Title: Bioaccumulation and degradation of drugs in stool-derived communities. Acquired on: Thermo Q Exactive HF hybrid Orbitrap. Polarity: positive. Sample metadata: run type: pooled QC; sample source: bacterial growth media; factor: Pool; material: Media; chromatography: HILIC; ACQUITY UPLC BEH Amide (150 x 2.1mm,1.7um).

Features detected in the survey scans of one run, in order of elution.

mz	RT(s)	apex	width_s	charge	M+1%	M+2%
245.094	52	9.0e5	6	-	-	-
141.102	52	8.1e5	5	-	-	-
209.128	52	7.2e5	4	-	-	-
113.108	52	7.1e5	6	-	-	-
233.103	52	6.3e5	5	-	-	-
127.050	52	5.8e5	5	-	-	-
360.019	52	4.8e5	6	-	-	-
324.093	52	4.4e5	2	-	-	-
239.103	52	4.0e5	7	-	-	-
594.142	52	3.9e5	3	-	-	-
288.192	52	3.9e5	6	-	-	-
152.130	52	3.3e5	5	-	-	-
589.334	52	3.3e5	6	-	-	-
257.165	53	1.5e6	4	1	17	-
172.097	53	1.4e6	9	-	-	-
524.180	53	1.0e6	4	1	32	-
177.139	53	8.7e5	6	-	-	-
360.068	53	5.1e5	3	-	-	-
238.107	53	3.9e5	4	-	-	-
262.129	53	3.6e5	4	-	-	-
179.045	53	3.6e5	3	-	-	-
471.264	53	3.4e5	3	-	-	-
69.552	53	3.4e5	7	-	-	-
266.090	53	3.3e5	4	-	-	-
170.081	53	1.7e6	6	-	-	-
274.119	53	6.2e5	4	-	-	-
375.067	53	5.6e5	4	-	-	-
539.239	53	4.8e5	4	-	-	-
92.037	54	4.4e5	60	-	-	-
751.307	54	3.3e5	3	-	-	-
470.261	54	1.4e6	4	-	-	-
469.277	54	4.5e5	3	-	-	-
467.286	54	3.7e5	10	-	-	-
484.010	54	3.4e5	3	-	-	-
61.040	54	4.6e6	2	-	-	-
74.097	54	4.5e6	3	-	-	-
243.148	54	3.6e6	8	-	-	-
338.080	54	3.1e6	5	1	17	-
114.055	54	3.1e6	6	1	9	-
230.073	54	3.1e6	4	1	15	33
183.095	54	2.7e6	5	-	-	-
131.082	54	2.3e6	4	-	-	-
239.118	54	1.8e6	4	1	19	-
202.042	54	1.7e6	7	-	-	-
238.134	54	1.4e6	7	-	-	-
85.058	54	8.2e5	4	-	-	-
85.060	54	5.7e5	4	-	-	-
68.782	54	4.9e5	8	-	-	-
204.039	54	4.8e5	7	-	-	-
170.623	54	4.0e5	4	-	-	-
249.144	54	3.8e5	6	-	-	-
66.048	54	3.7e5	4	-	-	-
68.783	54	3.7e5	8	-	-	-
72.781	54	3.7e5	7	-	-	-
485.260	54	3.4e5	2	-	-	-
282.120	55	1.8e6	6	-	-	-
209.165	55	1.5e6	13	-	-	-
379.107	55	8.2e5	4	-	-	-
138.069	55	7.0e5	8	-	-	-
539.179	55	5.9e5	4	-	-	-
266.051	55	4.3e5	3	-	-	-
523.196	55	3.3e5	6	-	-	-
105.070	55	6.9e5	6	-	-	-
538.196	55	6.0e5	4	-	-	-
263.034	56	2.1e6	4	-	-	-
249.135	56	9.1e5	8	-	-	-
238.119	56	8.6e5	6	-	-	-
216.077	56	3.7e5	5	-	-	-
66.797	56	3.6e5	8	-	-	-
362.043	56	3.4e5	4	-	-	-
201.991	56	1.3e6	4	-	-	-
516.164	56	5.1e5	2	-	-	-
487.258	56	4.7e5	6	-	-	-
337.096	56	4.2e5	8	-	-	-
209.118	56	3.9e5	4	-	-	-
61.040	56	4.9e6	3	-	-	-
193.088	56	5.3e5	4	-	-	-
168.065	56	5.0e5	5	-	-	-
501.164	56	3.8e5	2	-	-	-
261.127	57	3.5e6	10	1	12	-
116.071	57	2.9e6	6	-	-	-
294.118	57	2.8e6	6	-	-	-
158.118	57	1.0e6	22	-	-	-
342.075	57	7.1e5	5	-	-	-
65.049	57	5.5e5	4	-	-	-
65.051	57	4.1e5	8	-	-	-
215.070	57	4.1e5	4	-	-	-
204.087	57	3.7e6	6	1	10	-
242.100	57	2.7e6	4	-	-	-
182.081	57	2.4e6	6	1	10	-
210.114	57	1.6e6	4	-	-	-
315.064	57	1.3e6	4	-	-	-
226.068	57	1.2e6	5	-	-	-
202.107	57	7.8e5	4	-	-	-
192.088	57	7.3e5	4	-	-	-
493.148	57	5.5e5	2	-	-	-
485.276	57	4.7e5	9	-	-	-
197.128	58	2.3e6	10	-	-	-
265.000	58	1.3e6	4	-	-	-
515.180	58	8.8e5	4	1	21	-
274.012	58	6.2e5	3	-	-	-
223.144	58	5.6e5	6	-	-	-
200.139	58	4.8e5	8	-	-	-
175.123	58	4.5e5	5	-	-	-
283.108	58	4.0e5	8	-	-	-
472.138	58	3.6e5	3	-	-	-
392.063	58	3.3e5	2	-	-	-
204.123	58	3.3e6	5	1	11	-
306.027	58	5.0e5	3	-	-	-
308.027	58	3.3e5	2	-	-	-
129.066	58	8.5e5	6	-	-	-
87.100	58	3.8e5	10	-	-	-
235.086	58	3.4e5	2	-	-	-
205.064	59	1.1e6	6	-	-	-
133.032	59	6.8e5	4	-	-	-
100.040	59	4.3e5	3	-	-	-
162.076	59	4.1e5	4	-	-	-
164.071	59	4.0e5	6	-	-	-
198.132	59	4.0e5	12	-	-	-
227.058	59	3.9e5	5	-	-	-
337.176	59	3.6e5	6	-	-	-
213.980	59	3.8e6	5	-	-	-
154.990	59	2.1e6	10	-	-	-
414.096	59	1.4e6	5	-	-	-
231.990	59	9.5e5	5	-	-	-
249.123	59	8.6e5	8	-	-	-
250.967	59	8.4e5	5	-	-	-
60.537	59	7.6e5	7	-	-	-
151.042	59	7.2e5	3	-	-	-
345.038	59	6.9e5	4	-	-	-
483.293	59	6.7e5	4	-	-	-
505.274	59	6.4e5	5	-	-	-
173.092	59	6.1e5	4	-	-	-
470.170	59	5.9e5	4	-	-	-
455.122	59	5.7e5	6	-	-	-
92.544	59	5.3e5	5	-	-	-
60.538	59	5.1e5	7	-	-	-
233.059	59	4.9e5	5	-	-	-
265.118	59	4.7e5	7	-	-	-
313.176	59	4.4e5	5	-	-	-
358.041	59	3.8e5	4	-	-	-
190.107	60	2.3e6	5	-	-	-
398.065	60	1.6e6	5	1	19	-
85.040	60	1.3e6	5	-	-	-
287.208	60	1.3e6	7	-	-	-
157.097	60	1.0e6	6	-	-	-
163.087	60	6.9e5	8	-	-	-
144.102	60	6.6e5	9	-	-	-
274.176	60	6.6e5	11	-	-	-
228.123	60	6.2e5	9	-	-	-
373.245	60	5.0e5	6	-	-	-
165.102	60	4.1e5	8	-	-	-
537.212	60	4.1e5	4	-	-	-
92.545	60	3.8e5	6	-	-	-
267.134	60	3.8e5	8	-	-	-
253.011	60	3.8e5	5	-	-	-
347.054	60	3.5e5	3	-	-	-
374.229	60	3.3e5	4	-	-	-
356.218	60	4.0e6	6	1	17	-
169.079	60	2.4e6	5	-	-	-
257.150	60	2.0e6	9	1	14	-
433.242	60	1.4e6	8	1	20	-
371.054	60	8.8e5	5	-	-	-
269.150	60	7.8e5	6	-	-	-
280.106	60	6.9e5	8	-	-	-
154.159	60	6.8e5	6	-	-	-
413.112	60	6.8e5	4	-	-	-
98.097	60	5.8e5	11	-	-	-
273.017	60	4.9e5	6	-	-	-
268.118	60	4.7e5	6	-	-	-
164.074	60	4.0e5	4	-	-	-
61.794	60	3.8e5	10	-	-	-
178.123	60	3.8e5	3	-	-	-
571.345	60	3.7e5	5	-	-	-
259.002	60	3.5e5	4	-	-	-
156.102	60	3.5e5	10	-	-	-
312.192	60	3.4e5	15	-	-	-
212.996	60	3.3e5	3	-	-	-
129.102	60	2.3e6	4	-	-	-
357.038	60	2.2e6	5	-	-	-
186.095	60	1.0e6	7	-	-	-
200.092	60	9.7e5	9	-	-	-
144.066	60	6.8e5	9	-	-	-
257.007	60	6.1e5	5	-	-	-
174.076	60	5.5e5	8	-	-	-
107.061	60	4.9e5	6	-	-	-
291.994	61	1.0e6	6	-	-	-
345.166	61	9.6e5	8	-	-	-
386.064	61	9.2e5	5	-	-	-
265.191	61	8.5e5	5	-	-	-
146.081	61	4.3e5	6	-	-	-
378.201	61	4.2e5	7	-	-	-
431.931	61	4.0e5	4	-	-	-
144.138	61	3.4e5	11	-	-	-
118.086	61	4.8e6	26	-	-	-
448.155	61	2.3e6	4	1	26	63
140.071	61	2.1e6	15	-	-	-
231.134	61	1.5e6	7	-	-	-
224.118	61	1.0e6	4	-	-	-
456.318	61	8.3e5	6	-	-	-
285.017	61	5.7e5	8	-	-	-
199.087	61	5.7e5	10	-	-	-
144.081	61	4.5e5	5	-	-	-
243.113	61	4.3e5	9	-	-	-
280.038	61	3.8e5	5	-	-	-
375.260	61	3.3e5	8	-	-	-
184.096	62	1.0e6	8	-	-	-
298.116	62	7.8e5	5	-	-	-
217.118	62	6.1e5	9	-	-	-
372.064	62	4.2e5	3	-	-	-
146.118	62	1.7e6	4	-	-	-
277.118	62	1.6e6	4	-	-	-
259.108	62	1.2e6	6	-	-	-
289.176	62	6.4e5	11	-	-	-
188.092	62	5.3e5	7	-	-	-
139.050	62	1.2e6	4	-	-	-
352.184	62	9.2e5	9	-	-	-
228.087	62	6.0e5	7	-	-	-
465.107	62	5.7e5	3	-	-	-
301.137	62	3.7e5	3	-	-	-
299.160	62	3.5e5	10	-	-	-
205.097	63	4.6e5	5	-	-	-
197.038	63	3.7e5	8	-	-	-
245.150	63	1.8e6	10	1	16	-
234.019	63	1.6e6	8	1	14	-
363.075	63	9.5e5	5	1	18	28
164.136	63	7.6e5	99	-	-	-
223.108	63	4.6e5	7	-	-	-
283.129	63	4.1e5	7	-	-	-
472.313	63	3.7e5	6	-	-	-
215.139	64	3.2e6	23	1	11	9
197.092	64	2.9e6	7	1	8	-
128.107	64	9.3e5	6	-	-	-
449.237	64	7.1e5	7	1	31	-
236.101	64	6.4e5	5	-	-	-
281.022	64	4.7e5	5	-	-	-
522.165	64	4.4e5	3	-	-	-
127.087	64	3.5e5	13	-	-	-
453.198	64	3.2e6	3	1	24	-
440.214	64	1.3e6	3	1	21	-
359.036	64	5.0e5	5	-	-	-
473.261	64	4.6e5	15	-	-	-
154.050	64	3.9e5	8	-	-	-
268.073	64	3.5e5	6	-	-	-
322.048	65	4.0e6	5	1	15	-
186.124	65	1.7e6	7	1	17	-
507.117	65	1.6e6	3	1	30	-
229.064	65	8.6e5	5	-	-	-
158.129	65	5.9e5	6	-	-	-
648.327	65	3.4e5	11	-	-	-
222.079	65	3.3e5	8	-	-	-
198.124	65	3.1e6	7	1	10	-
261.090	65	2.5e6	5	1	11	-
541.105	65	7.0e5	4	1	36	-
133.586	65	3.5e5	10	-	-	-
163.123	65	2.5e6	7	1	13	-
229.133	65	2.5e6	15	1	14	-
161.060	65	1.2e6	5	-	-	-
356.036	65	7.5e5	5	-	-	-
344.164	66	1.0e6	7	-	-	-
118.086	66	3.8e6	5	-	-	-
492.118	66	8.0e5	5	-	-	-
509.134	66	5.8e5	4	-	-	-
240.134	66	4.7e5	8	-	-	-
438.198	67	1.6e6	4	1	24	-
326.153	67	7.2e5	6	-	-	-
526.105	67	6.7e5	5	1	37	-
116.107	67	6.5e5	7	-	-	-
232.083	67	6.5e5	7	-	-	-
214.107	67	5.4e5	9	-	-	-
279.083	67	4.3e5	8	-	-	-
460.180	67	3.9e5	4	-	-	-
229.118	67	4.6e6	5	1	11	-
195.149	67	4.5e6	9	1	15	-
105.066	67	7.1e5	6	-	-	-
198.087	67	4.7e5	6	-	-	-
355.186	67	3.3e5	10	-	-	-
230.154	67	2.7e6	6	1	16	-
152.071	67	1.5e6	8	-	-	-
324.064	67	1.3e6	5	-	-	-
212.093	67	4.1e5	6	-	-	-
134.060	67	3.7e5	4	-	-	-
158.081	68	3.8e6	4	1	8	-
60.045	68	2.8e6	6	-	-	-
176.092	68	9.2e5	5	-	-	-
253.118	68	6.9e5	11	-	-	-
181.079	68	6.0e5	8	-	-	-
136.043	68	5.4e5	6	-	-	-
365.091	68	3.7e5	5	-	-	-
84.045	68	7.4e5	8	-	-	-
245.081	68	4.9e5	9	-	-	-
74.097	69	3.9e6	4	-	-	-
153.066	69	1.9e6	4	-	-	-
248.101	69	1.2e6	6	1	15	-
494.134	69	6.0e5	5	-	-	-
258.134	69	5.4e5	16	-	-	-
193.058	69	4.3e5	4	-	-	-
353.054	69	3.9e5	5	-	-	-
190.097	69	3.8e5	9	-	-	-
125.071	69	3.0e6	16	-	-	-
234.085	69	2.0e6	6	1	9	-
171.149	69	9.4e5	66	-	-	-
423.199	69	7.1e5	5	-	-	-
251.175	69	6.2e5	7	-	-	-
213.100	69	6.2e5	6	-	-	-
271.176	69	5.5e5	7	-	-	-
260.106	69	1.5e6	8	-	-	-
307.049	69	1.2e6	5	-	-	-
129.066	69	8.5e5	6	-	-	-
548.276	69	7.5e5	4	-	-	-
275.160	69	5.2e5	11	-	-	-
72.045	69	4.8e5	5	-	-	-
117.066	69	4.2e5	6	-	-	-
445.181	69	3.8e5	4	-	-	-
303.148	69	3.4e5	6	-	-	-
247.100	69	3.4e5	7	-	-	-
477.118	70	9.5e5	4	1	30	-
233.113	70	7.5e5	14	-	-	-
283.123	70	4.5e5	7	-	-	-
215.118	70	1.7e6	8	1	16	-
213.087	70	6.2e5	6	-	-	-
290.153	71	4.4e6	7	-	-	-
74.097	71	4.1e6	4	-	-	-
547.273	71	3.1e6	6	-	-	-
166.098	71	2.9e6	43	1	11	-
247.111	71	2.4e6	11	1	25	-
100.040	71	1.3e6	5	-	-	-
312.028	71	1.2e6	7	-	-	-
61.273	71	5.4e5	7	-	-	-
283.051	71	3.9e5	7	-	-	-
487.230	71	3.8e5	4	-	-	-
282.120	71	3.8e6	8	-	-	-
267.077	71	1.9e6	7	1	13	-
250.116	71	5.1e5	9	-	-	-
61.274	71	3.8e5	7	-	-	-
293.113	71	2.1e6	6	-	-	-
156.113	71	8.8e5	8	-	-	-
230.138	71	4.0e5	7	-	-	-
263.124	72	1.1e6	8	-	-	-
291.157	72	6.1e5	7	-	-	-
206.056	72	5.0e5	5	-	-	-
79.009	72	4.2e5	8	-	-	-
81.017	73	3.4e6	12	-	-	-
328.915	73	4.6e5	18	-	-	-
281.186	73	3.4e5	8	-	-	-
182.093	73	3.4e5	6	-	-	-
298.116	74	2.4e6	8	1	16	-
214.134	74	7.3e5	9	-	-	-
111.092	74	4.5e6	8	1	7	-
244.077	74	2.9e6	9	-	-	-
211.108	74	1.6e6	12	1	10	-
321.192	74	1.3e6	7	1	16	-
139.123	74	1.1e6	8	-	-	-
243.084	74	8.4e5	9	-	-	-
376.059	74	7.6e5	6	1	19	-
311.073	74	5.4e5	8	-	-	-
177.139	74	6.0e5	7	-	-	-
278.186	74	3.8e5	5	-	-	-
439.255	74	3.6e5	9	-	-	-
259.108	75	4.9e6	7	1	10	-
301.129	75	4.1e6	8	1	18	-
118.086	75	3.9e6	10	-	-	-
166.086	75	3.2e6	10	-	-	-
60.045	75	2.7e6	6	-	-	-
231.134	75	1.2e6	8	1	12	-
239.139	75	6.4e5	9	-	-	-
295.111	75	6.2e5	9	-	-	-
222.087	75	5.7e5	7	-	-	-
69.033	75	4.5e5	7	-	-	-
69.034	75	3.5e5	7	-	-	-
74.097	75	4.9e6	5	-	-	-
120.081	75	2.1e6	9	1	9	-
229.138	75	7.3e5	5	-	-	-
150.058	75	4.5e5	9	-	-	-
231.080	75	4.4e5	8	-	-	-
242.022	75	4.2e5	4	-	-	-
127.039	76	1.5e6	7	-	-	-
169.058	76	1.1e6	5	-	-	-
446.196	76	9.9e5	12	1	32	-
239.175	76	5.7e5	8	-	-	-
344.054	77	3.7e5	6	-	-	-
160.097	77	3.3e5	7	-	-	-
156.066	77	3.3e5	8	-	-	-
207.124	77	6.5e5	45	-	-	-
140.053	77	4.5e5	5	-	-	-
233.128	77	3.5e5	9	-	-	-
195.113	78	1.0e6	6	-	-	-
263.106	78	3.8e5	6	-	-	-
343.206	78	6.6e5	12	-	-	-
227.011	78	5.0e5	6	-	-	-
168.048	78	3.9e5	6	-	-	-
170.154	78	3.6e5	7	-	-	-
132.066	79	8.9e5	5	-	-	-
224.092	79	6.1e5	6	-	-	-
202.107	79	3.9e5	8	-	-	-
342.202	79	4.2e6	13	-	-	-
241.155	79	1.7e6	9	-	-	-
223.144	79	1.4e6	10	1	16	-
181.133	79	1.4e6	14	1	11	-
144.065	79	7.0e5	6	-	-	-
